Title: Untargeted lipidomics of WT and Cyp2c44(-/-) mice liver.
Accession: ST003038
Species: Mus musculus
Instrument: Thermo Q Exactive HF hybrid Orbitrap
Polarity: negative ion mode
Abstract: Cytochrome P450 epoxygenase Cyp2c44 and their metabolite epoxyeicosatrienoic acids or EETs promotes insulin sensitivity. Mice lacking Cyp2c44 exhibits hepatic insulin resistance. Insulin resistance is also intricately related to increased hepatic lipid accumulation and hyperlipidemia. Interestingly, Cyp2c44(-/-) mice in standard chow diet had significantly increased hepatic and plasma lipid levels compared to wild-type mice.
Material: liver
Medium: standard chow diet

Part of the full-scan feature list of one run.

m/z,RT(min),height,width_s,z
381.3383,7.09,4.5e5,15,-
387.2034,7.09,4.2e5,22,-
667.4780,7.09,3.8e5,10,-
445.2088,7.09,3.3e5,22,-
417.2866,7.09,3.2e5,7,-
858.5515,7.11,1.2e6,8,1
825.4732,7.11,1.0e6,3,-
300.9626,7.11,7.5e5,7,-
623.4151,7.11,7.2e5,4,-
311.1695,7.11,6.2e5,16,-
325.1850,7.11,5.9e5,15,-
898.5480,7.11,4.7e5,7,-
950.5316,7.11,4.5e5,14,-
858.4784,7.13,4.1e5,11,-
922.5323,7.13,2.8e5,5,-
462.8232,7.15,1.3e6,8,-
873.6273,7.15,6.2e5,4,-
534.3572,7.16,8.1e5,10,-
265.1481,7.18,8.9e5,15,-
325.2755,7.18,7.5e5,3,-
981.5207,7.18,4.5e5,13,1
293.1795,7.18,3.1e5,24,-
473.2835,7.18,2.9e5,11,-
297.1536,7.18,2.3e5,14,-
451.3260,7.21,1.5e6,7,1
537.4534,7.21,1.5e6,7,-
609.5101,7.21,1.4e6,9,1
273.0984,7.21,1.2e6,13,-
607.4947,7.21,1.1e6,6,1
812.5098,7.21,1.1e6,8,1
353.2707,7.21,1.1e6,7,1
933.5354,7.21,1.1e6,6,1
245.1034,7.21,1.1e6,8,-
606.4409,7.21,1.1e6,5,-
480.3088,7.21,1.0e6,6,-
579.4997,7.21,1.0e6,11,1
796.5145,7.21,9.9e5,8,1
231.0877,7.21,9.1e5,12,-
283.1921,7.21,8.6e5,9,-
577.4835,7.21,8.6e5,16,1
635.5258,7.21,8.5e5,8,1
949.5297,7.21,8.3e5,12,-
437.3277,7.21,7.8e5,5,-
651.5209,7.21,7.6e5,7,1
830.5206,7.21,7.4e5,9,1
565.5205,7.21,7.2e5,8,-
836.5102,7.21,6.9e5,6,1
814.5249,7.21,6.7e5,19,1
549.4534,7.21,6.6e5,6,-
621.5104,7.21,6.5e5,7,1
795.5026,7.21,6.5e5,6,-
838.5250,7.21,6.2e5,6,-
649.5413,7.21,6.1e5,6,1
637.5056,7.21,6.1e5,6,1
822.5297,7.21,6.0e5,6,-
331.1408,7.21,5.2e5,8,-
808.4777,7.21,5.1e5,5,-
289.1299,7.21,5.0e5,13,-
821.5176,7.21,5.0e5,6,-
693.5678,7.21,4.7e5,9,1
509.4578,7.21,4.4e5,13,-
709.5627,7.21,4.2e5,8,1
591.4996,7.21,4.2e5,7,-
653.5359,7.21,4.1e5,11,-
707.5472,7.21,4.1e5,7,-
635.4164,7.21,4.1e5,6,-
329.1616,7.21,4.0e5,9,-
473.3777,7.21,4.0e5,6,-
596.4983,7.21,4.0e5,8,-
695.5469,7.21,4.0e5,6,-
569.4794,7.21,3.9e5,7,-
609.4744,7.21,3.9e5,6,-
299.1146,7.21,3.9e5,9,-
633.5105,7.21,3.8e5,6,-
579.4637,7.21,3.7e5,5,-
437.3649,7.21,3.7e5,7,-
873.5153,7.21,3.5e5,14,-
639.5200,7.21,3.5e5,8,-
526.4560,7.21,3.5e5,7,-
597.5099,7.21,3.4e5,12,-
707.5832,7.21,3.3e5,12,-
663.5210,7.21,3.2e5,6,-
425.3646,7.21,3.1e5,5,-
738.4734,7.21,3.1e5,7,-
737.5559,7.21,3.0e5,6,-
317.1615,7.21,3.0e5,8,-
721.5632,7.21,3.0e5,11,-
301.0939,7.21,3.0e5,12,-
315.1098,7.21,2.9e5,7,-
524.4407,7.21,2.8e5,7,-
283.2647,7.21,2.8e5,6,-
677.5362,7.21,2.8e5,25,-
669.5307,7.21,2.7e5,6,-
329.1252,7.21,2.7e5,7,-
309.1745,7.21,2.7e5,18,-
568.4664,7.21,2.7e5,7,-
525.4180,7.21,2.7e5,7,-
387.1676,7.21,2.7e5,7,-
663.5573,7.21,2.7e5,7,-
682.5347,7.21,2.7e5,27,-
415.1988,7.21,2.7e5,5,-
519.4419,7.21,2.7e5,5,-
666.5402,7.21,2.7e5,13,-
327.1460,7.21,2.6e5,8,-
539.4339,7.21,2.6e5,7,-
397.3325,7.21,2.6e5,7,-
735.5790,7.21,2.6e5,6,-
247.0826,7.21,2.6e5,13,-
691.5518,7.21,2.5e5,27,-
764.4918,7.21,2.5e5,6,-
441.3599,7.21,2.5e5,7,-
261.0983,7.21,2.5e5,12,-
594.4824,7.21,2.5e5,7,-
679.5156,7.21,2.5e5,7,-
213.0177,7.21,2.5e5,10,-
767.6047,7.21,2.4e5,8,-
215.0564,7.21,2.4e5,11,-
451.3800,7.21,2.4e5,6,-
371.1720,7.21,2.4e5,8,-
283.1193,7.21,2.4e5,14,-
227.0930,7.21,2.3e5,15,-
417.2144,7.21,2.3e5,7,-
483.4064,7.21,2.3e5,5,-
683.5457,7.21,2.3e5,15,-
289.0936,7.21,2.3e5,11,-
469.3906,7.21,2.3e5,9,-
401.1831,7.21,2.2e5,8,-
331.1774,7.21,2.2e5,9,-
311.1513,7.21,2.2e5,10,-
229.0721,7.21,2.2e5,9,-
245.0669,7.21,2.2e5,18,-
739.5730,7.21,2.2e5,11,-
241.0723,7.21,2.2e5,12,-
203.0565,7.21,2.2e5,11,-
554.4516,7.21,2.2e5,8,-
779.6049,7.21,2.2e5,8,-
413.1828,7.21,2.2e5,5,-
777.4922,7.21,2.1e5,6,-
257.0671,7.21,2.1e5,14,-
765.5897,7.21,2.1e5,12,-
583.4955,7.21,2.1e5,8,-
639.4840,7.21,2.1e5,7,-
902.5800,7.21,2.0e5,13,-
626.5079,7.21,2.0e5,7,-
693.5314,7.21,2.0e5,8,-
269.1762,7.21,2.0e5,14,-
597.4752,7.21,2.0e5,7,-
511.4022,7.21,2.0e5,6,-
217.0720,7.21,1.9e5,11,-
301.1666,7.21,1.9e5,14,-
751.5739,7.21,1.8e5,12,-
431.2300,7.21,1.8e5,11,-
723.5419,7.21,1.8e5,11,-
202.9515,7.21,1.8e5,16,-
239.0926,7.21,1.8e5,51,-
668.5554,7.21,1.8e5,13,-
447.2249,7.21,1.7e5,6,-
370.2792,7.22,1.4e6,5,-
789.4726,7.22,9.6e5,6,-
917.5409,7.22,9.3e5,11,-
852.4960,7.22,8.2e5,5,-
623.5258,7.22,7.4e5,11,1
397.2965,7.22,6.5e5,5,-
840.5380,7.22,5.0e5,18,-
770.4988,7.22,4.9e5,7,-
549.4902,7.22,4.0e5,8,-
855.5235,7.22,3.8e5,20,1
846.5514,7.22,3.7e5,5,-
566.4879,7.22,3.4e5,7,-
588.4299,7.22,3.3e5,8,-
711.5780,7.22,3.1e5,7,-
649.5053,7.22,2.7e5,8,-
693.4958,7.22,2.6e5,13,-
465.3955,7.22,2.5e5,6,-
915.5241,7.22,2.5e5,8,-
749.5947,7.22,2.4e5,13,-
563.4686,7.22,2.3e5,11,-
877.5097,7.22,2.2e5,7,-
709.4922,7.22,2.1e5,6,-
411.3129,7.22,1.9e5,12,-
217.1083,7.22,1.9e5,46,-
647.4168,7.22,1.6e5,17,-
753.5882,7.22,1.6e5,13,-
419.2942,7.24,7.6e5,5,-
214.9693,7.24,5.7e5,36,-
804.5156,7.24,3.6e5,5,-
752.4887,7.24,3.2e5,5,-
227.1292,7.24,1.5e5,49,-
305.1252,7.24,1.4e5,9,-
297.1715,7.24,1.3e5,10,-
539.3602,7.26,1.5e6,7,-
557.4348,7.26,2.9e5,5,-
657.4155,7.26,2.0e5,7,-
369.3382,7.28,6.2e5,9,-
574.4149,7.28,5.3e5,9,1
587.4461,7.28,4.3e5,7,-
614.4655,7.28,2.6e5,5,-
365.1377,7.28,1.5e5,11,-
259.1553,7.28,1.3e5,13,-
651.3827,7.30,7.6e5,5,-
